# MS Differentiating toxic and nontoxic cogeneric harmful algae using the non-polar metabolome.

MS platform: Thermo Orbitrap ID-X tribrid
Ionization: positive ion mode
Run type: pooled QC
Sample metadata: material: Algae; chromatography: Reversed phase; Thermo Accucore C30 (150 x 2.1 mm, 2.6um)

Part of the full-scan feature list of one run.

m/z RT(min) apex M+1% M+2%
881.610 3.81 2.6e6 64 -
173.449 3.82 2.0e6 - -
549.488 3.83 6.2e5 - -
692.531 3.84 4.3e6 39 -
173.448 3.84 2.7e6 - -
794.202 3.84 1.8e6 - -
808.098 3.84 9.9e5 - -
1851.007 3.84 7.9e5 - -
200.276 3.84 7.6e5 - -
738.528 3.85 3.4e6 29 -
807.083 3.85 1.7e6 - -
1622.181 3.86 1.9e6 121 56
602.478 3.86 1.2e6 - -
795.191 3.86 9.2e5 - -
764.544 3.88 2.9e6 49 -
1609.185 3.88 1.6e6 89 -
1481.068 3.89 2.7e6 72 100
396.420 3.89 2.1e6 39 -
744.599 3.89 1.4e6 37 -
446.420 3.89 8.9e5 - -
644.476 3.89 6.9e5 - -
928.636 3.90 1.6e6 - -
333.242 3.90 1.2e6 - -
661.483 3.91 3.1e6 49 -
840.635 3.91 1.5e6 47 -
728.567 3.91 1.2e6 - -
765.547 3.91 1.1e6 - -
768.578 3.91 2.1e6 48 -
573.488 3.91 2.0e6 48 -
768.562 3.91 1.9e6 67 -
1343.940 3.91 1.5e6 89 46
699.439 3.91 7.7e5 55 -
718.546 3.91 5.9e5 - -
690.509 3.92 3.1e6 56 13
726.588 3.92 1.9e6 - -
745.502 3.92 1.4e6 - -
834.220 3.92 1.4e6 40 -
726.531 3.92 1.3e6 47 -
644.546 3.92 5.8e5 - -
858.645 3.93 9.5e5 51 -
705.520 3.93 9.2e5 67 -
767.484 3.93 6.4e5 50 -
618.476 3.95 2.8e6 38 6
588.499 3.95 1.2e6 50 -
862.604 3.96 1.1e6 63 -
816.635 3.96 8.6e5 42 -
383.331 3.96 7.9e5 15 -
924.692 3.96 6.0e5 - -
712.572 3.96 5.6e5 51 -
1651.111 3.96 5.6e5 93 53
839.528 3.97 3.4e6 50 15
488.431 3.97 1.5e6 28 -
806.569 3.97 1.1e6 49 -
644.492 3.97 1.1e6 38 14
987.601 3.97 8.0e5 54 29
558.509 3.97 6.3e5 40 -
772.573 3.97 5.8e5 - -
516.462 3.98 2.7e6 33 -
471.404 3.98 1.9e6 32 -
650.536 3.98 5.5e5 - -
752.567 3.99 3.7e6 43 12
832.585 3.99 1.0e6 60 -
895.844 3.99 7.8e5 59 -
469.484 4.00 1.9e6 25 -
786.588 4.00 8.5e5 51 -
799.533 4.00 8.5e5 48 -
562.504 4.00 6.5e5 30 -
470.504 4.01 3.8e6 36 5
794.578 4.01 3.0e6 47 11
498.536 4.01 1.8e6 28 -
936.991 4.01 1.3e6 71 25
882.615 4.01 9.3e5 46 -
1061.922 4.01 7.2e5 67 37
871.868 4.01 6.6e5 73 -
659.465 4.02 2.8e6 40 9
447.428 4.02 2.1e6 33 5
522.597 4.02 9.2e5 35 -
941.527 4.02 7.5e5 87 26
1083.904 4.02 6.0e5 75 -
536.165 4.03 2.2e6 32 21
633.449 4.03 1.8e6 42 9
860.588 4.03 1.7e6 54 -
682.541 4.03 1.6e6 44 -
815.724 4.03 1.3e6 67 20
1007.872 4.03 1.3e6 77 23
822.586 4.03 1.1e6 - -
985.891 4.03 8.0e5 70 26
633.507 4.03 7.4e5 55 15
632.493 4.03 5.9e5 42 -
583.433 4.03 3.9e6 36 9
842.650 4.03 1.3e6 46 -
561.451 4.03 1.1e6 47 -
606.509 4.03 8.1e5 43 -
749.518 4.03 7.8e5 49 -
543.441 4.03 7.5e5 38 -
1144.881 4.03 7.3e5 35 -
656.525 4.03 6.9e5 48 -
845.586 4.03 6.1e5 60 -
1143.877 4.03 6.0e5 - -
1026.320 4.04 3.1e6 81 59
